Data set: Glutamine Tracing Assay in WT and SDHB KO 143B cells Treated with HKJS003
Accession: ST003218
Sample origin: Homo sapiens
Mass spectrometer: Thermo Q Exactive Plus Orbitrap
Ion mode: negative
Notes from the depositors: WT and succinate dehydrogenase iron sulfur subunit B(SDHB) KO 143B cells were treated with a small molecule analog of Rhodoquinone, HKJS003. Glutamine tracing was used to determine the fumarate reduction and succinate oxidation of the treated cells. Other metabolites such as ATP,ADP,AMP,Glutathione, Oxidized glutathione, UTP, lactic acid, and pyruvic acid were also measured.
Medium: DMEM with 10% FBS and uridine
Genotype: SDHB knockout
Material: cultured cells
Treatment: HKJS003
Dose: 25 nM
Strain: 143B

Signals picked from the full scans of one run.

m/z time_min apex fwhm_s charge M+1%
242.080 8.87 8.8e4 14 - -
242.068 8.87 5.1e4 4 - -
221.104 8.87 5.0e4 6 - -
357.155 8.88 2.1e5 7 1 12
243.075 8.88 9.4e4 14 - -
427.126 8.89 3.1e5 8 1 10
91.043 8.89 2.5e5 11 - -
142.050 8.89 1.7e5 18 - -
365.125 8.89 1.3e5 10 1 9
98.973 8.89 1.3e5 11 - -
226.048 8.89 1.2e5 11 - -
123.992 8.89 9.1e4 10 - -
411.131 8.89 7.6e4 10 - -
306.052 8.89 7.4e4 9 - -
139.044 8.89 7.1e4 10 - -
74.992 8.89 6.5e4 6 - -
103.998 8.89 6.4e4 7 - -
548.192 8.90 2.9e5 10 1 18
90.046 8.92 3.1e5 13 - -
229.067 8.92 3.1e5 9 - -
89.042 8.92 2.8e5 10 - -
90.040 8.92 2.0e5 10 - -
118.013 8.92 1.1e5 10 - -
117.009 8.92 1.1e5 13 - -
115.016 8.92 1.0e5 7 - -
116.034 8.92 8.1e4 42 - -
319.110 8.92 5.1e4 9 - -
182.067 8.94 6.5e4 6 - -
731.258 8.94 6.5e4 7 - -
113.060 8.94 6.2e4 14 - -
119.072 8.94 5.7e4 13 - -
354.073 8.94 5.5e4 9 - -
144.066 8.94 5.5e4 7 - -
140.071 8.94 4.9e4 13 - -
449.108 8.95 5.6e4 13 - -
117.020 8.97 2.5e5 4 - -
115.014 8.97 1.7e5 7 - -
137.045 8.97 1.5e5 9 - -
230.105 8.97 1.4e5 4 - -
241.084 8.97 1.3e5 3 - -
182.048 8.97 1.2e5 9 - -
217.083 8.97 1.1e5 10 - -
126.030 8.97 1.0e5 46 - -
240.089 8.97 9.9e4 4 - -
229.012 8.97 9.4e4 11 - -
119.034 8.97 7.7e4 7 - -
253.085 8.97 7.4e4 4 - -
99.044 8.97 6.4e4 21 - -
227.068 8.97 5.8e4 4 - -
111.044 8.97 5.2e4 9 - -
235.074 8.97 5.1e4 4 1 25
234.100 8.97 4.9e4 7 - -
134.061 8.99 2.9e5 16 - -
155.107 8.99 8.7e4 16 - -
199.133 8.99 7.5e4 49 - -
247.094 8.99 6.2e4 7 - -
149.036 9.01 2.1e5 7 - -
190.017 9.01 2.1e5 14 - -
191.019 9.01 1.8e5 20 - -
195.033 9.01 1.6e5 37 - -
272.054 9.01 1.2e5 12 - -
113.023 9.01 1.1e5 29 - -
233.078 9.01 9.3e4 4 - -
174.946 9.01 5.9e4 9 - -
206.163 9.01 5.4e4 7 - -
269.089 9.01 4.8e4 7 - -
259.023 9.02 1.3e5 10 - -
256.020 9.02 5.2e4 6 - -
107.052 9.04 1.5e5 14 - -
97.003 9.04 5.4e4 6 - -
429.013 9.04 1.2e5 11 - -
576.161 9.04 5.1e4 9 - -
99.008 9.06 9.0e4 22 - -
103.998 9.06 7.5e4 32 - -
131.025 9.06 7.3e4 11 - -
173.118 9.06 7.0e4 40 - -
153.091 9.06 6.5e4 17 - -
170.996 9.06 5.9e4 9 - -
202.945 9.06 5.8e4 13 - -
393.095 9.07 1.0e5 10 1 14
131.083 9.09 2.7e5 10 - -
789.142 9.09 2.2e5 14 1 30
96.976 9.09 1.5e5 40 - -
154.050 9.09 1.2e5 19 - -
304.036 9.09 9.9e4 13 2 49
811.123 9.09 8.1e4 19 - -
94.040 9.09 6.8e4 9 - -
185.046 9.09 6.4e4 6 - -
84.027 9.09 5.3e4 6 - -
76.038 9.11 3.0e5 13 - -
73.028 9.11 3.0e5 27 - -
323.029 9.11 2.5e5 14 - -
192.017 9.11 1.9e5 11 - -
120.028 9.11 1.4e5 10 - -
314.042 9.11 1.3e5 13 - -
103.021 9.11 1.2e5 10 - -
130.022 9.11 8.6e4 11 - -
605.965 9.11 5.9e4 9 - -
151.042 9.13 3.4e5 13 - -
118.022 9.13 2.2e5 11 - -
282.038 9.13 8.6e4 13 - -
377.034 9.13 7.0e4 13 - -
817.111 9.13 6.0e4 9 - -
606.549 9.13 5.6e4 9 - -
421.065 9.13 5.4e4 7 - -
232.010 9.16 9.5e4 10 - -
755.075 9.16 9.2e4 11 - -
158.925 9.16 8.1e4 13 - -
632.070 9.16 7.9e4 13 - -
685.053 9.16 7.0e4 14 1 50
605.587 9.16 6.4e4 8 - -
151.520 9.16 5.9e4 6 - -
155.070 9.16 5.5e4 26 - -
615.138 9.16 8.5e4 14 - -
322.045 9.16 8.4e4 11 - -
131.083 9.18 3.1e5 123 - -
494.047 9.18 1.3e5 12 1 26
137.040 9.18 6.9e4 6 - -
97.028 9.18 6.0e4 23 - -
217.073 9.18 5.3e4 13 - -
201.089 9.18 4.8e4 6 - -
606.034 9.18 3.2e5 14 - -
684.052 9.18 2.2e5 13 - -
563.069 9.18 1.1e5 11 - -
614.137 9.20 3.2e5 12 - -
127.075 9.20 7.5e4 30 - -
706.001 9.20 6.8e4 7 - -
776.073 9.20 6.7e4 7 - -
384.985 9.20 6.0e4 14 - -
613.141 9.21 9.7e4 14 - -
605.597 9.21 6.1e4 6 - -
360.017 9.21 5.5e4 14 - -
495.183 9.23 3.2e5 10 1 27
509.198 9.23 1.8e5 10 1 29
467.151 9.23 1.5e5 9 1 23
132.041 9.23 1.1e5 10 - -
273.038 9.23 1.0e5 19 - -
84.019 9.23 7.2e4 9 - -
137.046 9.23 6.6e4 10 - -
197.083 9.23 6.0e4 6 - -
248.957 9.23 5.6e4 9 - -
206.163 9.23 5.6e4 6 - -
271.228 9.23 5.6e4 9 - -
108.032 9.23 5.5e4 14 - -
147.055 9.23 5.4e4 6 - -
151.039 9.23 5.4e4 19 - -
482.170 9.23 1.0e5 9 - -
258.039 9.25 2.6e5 13 1 11
129.031 9.25 1.2e5 30 - -
203.068 9.25 1.2e5 25 - -
380.945 9.25 1.0e5 7 - -
357.000 9.25 8.7e4 7 - -
155.107 9.25 6.5e4 23 - -
644.031 9.25 6.4e4 19 - -
508.988 9.25 5.2e4 6 - -
245.063 9.25 4.9e4 9 - -
77.968 9.25 4.9e4 6 - -
398.956 9.26 3.3e5 7 1 11
269.916 9.26 7.1e4 9 - -
630.062 9.26 5.1e4 19 - -
416.967 9.28 5.0e4 7 - -
266.922 9.28 4.8e4 6 - -
75.020 9.28 4.6e4 7 - -
399.010 9.30 3.4e5 5 1 11
320.029 9.30 2.5e5 7 - -
246.968 9.30 2.5e5 9 - -
94.003 9.30 1.5e5 20 - -
199.073 9.30 9.5e4 10 - -
104.024 9.30 9.1e4 9 - -
162.030 9.30 9.0e4 20 - -
315.013 9.30 7.8e4 7 - -
218.068 9.30 7.5e4 10 - -
187.098 9.30 7.4e4 17 - -
115.050 9.30 7.4e4 17 - -
171.040 9.30 7.3e4 10 - -
246.100 9.30 7.1e4 7 - -
111.008 9.30 6.7e4 27 - -
159.102 9.30 6.1e4 16 - -
228.957 9.30 5.7e4 10 - -
167.057 9.30 4.7e4 7 - -
324.946 9.30 8.7e4 6 - -
650.039 9.30 5.2e4 10 1 23
152.034 9.32 1.5e5 13 - -
191.019 9.32 1.4e5 19 - -
195.033 9.32 1.1e5 17 - -
259.064 9.32 1.0e5 7 - -
476.075 9.32 8.2e4 5 1 31
328.938 9.32 7.9e4 6 - -
481.092 9.32 6.9e4 5 - -
380.051 9.32 4.7e4 4 - -
445.123 9.33 1.6e5 6 1 19
450.140 9.33 6.3e4 6 - -
287.129 9.33 4.9e4 24 - -
102.027 9.35 3.2e5 12 - -
239.017 9.35 1.8e5 10 - -
138.979 9.35 5.8e4 10 - -
204.963 9.35 5.1e4 9 - -
349.993 9.35 4.8e4 7 - -
232.953 9.35 6.6e4 10 - -
172.012 9.37 1.8e5 10 - -
124.039 9.37 9.5e4 30 - -
279.139 9.37 8.6e4 7 - -
249.956 9.37 8.2e4 10 - -
306.990 9.37 7.7e4 15 - -
133.026 9.37 5.6e4 12 - -
286.132 9.37 5.3e4 14 - -
302.124 9.38 1.2e5 9 - -
262.131 9.38 8.4e4 9 - -
297.107 9.40 3.1e5 9 1 11
257.115 9.40 2.3e5 9 1 16
278.135 9.40 1.8e5 10 - -
260.089 9.40 1.6e5 10 1 6
281.139 9.40 9.1e4 10 - -
212.005 9.40 6.4e4 7 - -
150.038 9.40 6.4e4 6 - -
141.030 9.40 6.1e4 10 - -
141.066 9.40 5.8e4 10 - -
328.059 9.40 5.7e4 14 - -
185.056 9.40 5.7e4 6 - -
119.072 9.40 5.6e4 9 - -
94.040 9.40 5.6e4 7 - -
505.145 9.40 5.5e4 7 - -
199.098 9.40 4.8e4 16 - -
349.034 9.40 4.6e4 12 - -
233.078 9.42 2.3e5 12 - -
202.119 9.42 1.2e5 7 - -
267.100 9.42 1.0e5 12 - -
74.992 9.42 9.1e4 35 - -
261.029 9.42 8.1e4 12 - -
170.046 9.42 7.8e4 19 - -
153.091 9.42 7.1e4 10 - -
219.088 9.42 7.0e4 6 - -
147.055 9.42 6.9e4 10 - -
240.871 9.42 6.9e4 9 - -
231.027 9.42 6.0e4 9 - -
106.068 9.42 5.8e4 10 - -
278.116 9.42 4.9e4 4 - -
238.095 9.43 5.1e4 12 - -
172.957 9.44 2.7e5 12 - -
117.928 9.44 1.3e5 16 - -
107.037 9.44 1.0e5 9 - -
154.946 9.44 8.8e4 9 - -
80.010 9.44 7.1e4 27 - -
162.959 9.44 7.1e4 9 - -
239.092 9.44 5.7e4 10 - -
319.089 9.44 5.6e4 10 - -
232.130 9.44 4.9e4 9 - -
237.871 9.44 4.8e4 7 - -
238.870 9.44 4.7e4 10 - -
219.062 9.47 3.0e5 9 - -
195.905 9.47 1.1e5 10 - -
272.884 9.47 1.1e5 7 - -
193.035 9.47 1.0e5 10 - -
189.041 9.47 5.9e4 7 - -
333.076 9.47 5.1e4 14 - -
114.933 9.47 4.9e4 7 - -
230.126 9.47 6.6e4 9 - -
117.019 9.49 2.2e5 10 - -
120.019 9.49 1.7e5 25 - -
241.001 9.49 1.7e5 4 - -
236.988 9.49 1.6e5 5 - -
169.051 9.49 1.3e5 26 - -
200.057 9.49 1.3e5 25 - -
155.035 9.49 1.2e5 23 - -
193.073 9.49 1.2e5 25 - -
143.035 9.49 1.1e5 10 - -
199.073 9.49 1.1e5 10 - -
199.062 9.49 1.0e5 12 - -
165.040 9.49 9.4e4 50 - -
318.979 9.49 8.6e4 5 - -
172.051 9.49 8.2e4 14 - -
217.073 9.49 7.8e4 12 - -
190.062 9.49 7.2e4 19 - -
212.057 9.49 7.1e4 13 - -
111.044 9.49 6.5e4 9 - -
234.100 9.49 6.1e4 19 - -
197.058 9.49 6.0e4 6 - -
90.970 9.49 5.6e4 17 - -
207.088 9.49 5.5e4 6 - -
240.100 9.49 5.4e4 7 - -
140.011 9.49 5.2e4 6 - -
238.074 9.49 5.0e4 4 - -
246.073 9.49 4.7e4 13 - -
97.003 9.49 4.7e4 6 - -
314.966 9.50 9.2e4 6 - -
94.992 9.52 9.8e4 27 - -
230.015 9.52 9.8e4 17 - -
185.046 9.52 8.7e4 12 - -
207.044 9.52 7.7e4 9 - -
149.035 9.52 7.5e4 10 - -
234.914 9.52 6.8e4 4 - -
117.045 9.52 6.5e4 10 - -
220.084 9.52 6.3e4 11 - -
252.924 9.52 6.2e4 4 - -
261.109 9.52 5.6e4 9 - -
371.018 9.52 4.8e4 7 - -
252.973 9.52 4.7e4 6 - -
328.938 9.52 1.3e5 4 - -
274.873 9.52 9.1e4 4 - -
243.042 9.52 7.0e4 20 - -
280.036 9.54 1.3e5 20 - -
170.996 9.54 9.2e4 26 - -
103.002 9.54 8.5e4 10 - -
358.948 9.54 7.7e4 9 - -
323.042 9.54 5.7e4 10 - -
258.100 9.54 5.5e4 7 - -
151.039 9.54 5.0e4 14 - -
432.985 9.55 7.0e4 6 - -
326.989 9.57 2.3e5 7 - -
454.839 9.57 1.1e5 25 - -
356.862 9.57 9.5e4 10 - -
141.091 9.57 8.5e4 45 - -
145.086 9.57 7.9e4 43 - -
287.995 9.57 7.4e4 10 - -
144.110 9.57 6.8e4 37 - -
232.939 9.57 4.7e4 6 - -
378.982 9.59 5.3e4 22 - -
270.039 9.59 6.6e4 19 - -
137.021 9.61 3.2e5 13 - -
133.007 9.61 2.7e5 9 - -
76.003 9.61 2.2e5 7 - -
480.983 9.61 1.7e5 10 1 10
110.043 9.61 1.6e5 20 - -
158.072 9.61 1.3e5 33 - -
127.050 9.61 1.2e5 54 - -
158.054 9.61 1.1e5 6 - -
115.029 9.61 1.0e5 6 - -
153.091 9.61 8.5e4 11 - -
261.038 9.61 6.8e4 9 - -
519.053 9.61 5.3e4 9 - -
161.046 9.64 3.7e5 33 - -
116.024 9.64 3.5e5 7 - -
214.073 9.64 3.2e5 6 - -
108.056 9.64 3.0e5 7 - -
94.003 9.64 2.9e5 6 - -
166.061 9.64 2.8e5 7 - -
117.019 9.64 2.8e5 6 - -
123.019 9.64 2.5e5 7 - -
178.061 9.64 2.3e5 4 - -
96.055 9.64 2.3e5 13 - -
228.089 9.64 2.2e5 6 - -
135.030 9.64 2.2e5 7 - -
156.056 9.64 2.2e5 6 - -
161.082 9.64 2.2e5 7 - -
191.057 9.64 2.1e5 9 - -
213.089 9.64 2.0e5 7 - -
140.045 9.64 2.0e5 9 - -
72.992 9.64 1.9e5 14 - -
200.094 9.64 1.9e5 7 - -
158.035 9.64 1.8e5 6 - -
176.046 9.64 1.8e5 7 - -
213.078 9.64 1.8e5 6 - -
193.072 9.64 1.8e5 6 - -
174.078 9.64 1.8e5 7 - -
200.057 9.64 1.8e5 6 - -
132.019 9.64 1.7e5 7 - -
160.062 9.64 1.7e5 9 - -
172.051 9.64 1.7e5 6 - -
164.082 9.64 1.7e5 20 - -
230.105 9.64 1.6e5 3 - -
162.078 9.64 1.6e5 7 - -
226.073 9.64 1.5e5 5 - -
204.089 9.64 1.5e5 20 - -
142.040 9.64 1.5e5 7 - -
199.062 9.64 1.5e5 6 - -
141.029 9.64 1.4e5 6 - -
211.073 9.64 1.4e5 7 - -
191.093 9.64 1.3e5 7 - -
203.057 9.64 1.3e5 7 - -
176.082 9.64 1.3e5 6 - -
104.024 9.64 1.3e5 6 - -
162.030 9.64 1.3e5 4 - -
282.045 9.64 1.2e5 7 - -
165.077 9.64 1.2e5 33 - -
185.046 9.64 1.2e5 6 - -
232.084 9.64 1.2e5 6 - -
143.035 9.64 1.2e5 6 - -
172.070 9.64 1.2e5 19 - -
244.084 9.64 1.1e5 4 - -
224.094 9.64 1.1e5 4 - -
170.046 9.64 1.1e5 6 - -
251.105 9.64 1.1e5 5 - -
220.084 9.64 1.1e5 5 - -
278.032 9.64 1.0e5 9 - -
188.094 9.64 1.0e5 27 - -
155.045 9.64 1.0e5 6 - -
190.062 9.64 9.9e4 6 - -
253.084 9.64 9.1e4 7 - -
227.105 9.64 8.9e4 7 - -
252.100 9.64 8.6e4 6 - -
222.078 9.64 7.9e4 4 - -
250.085 9.64 7.3e4 4 - -
475.990 9.64 7.2e4 19 - -
238.085 9.64 7.1e4 4 - -
273.111 9.64 6.2e4 4 - -
253.121 9.64 6.0e4 6 - -
256.085 9.64 6.0e4 4 - -
277.977 9.64 5.9e4 13 - -
299.127 9.64 5.5e4 3 - -
249.090 9.64 5.3e4 4 - -
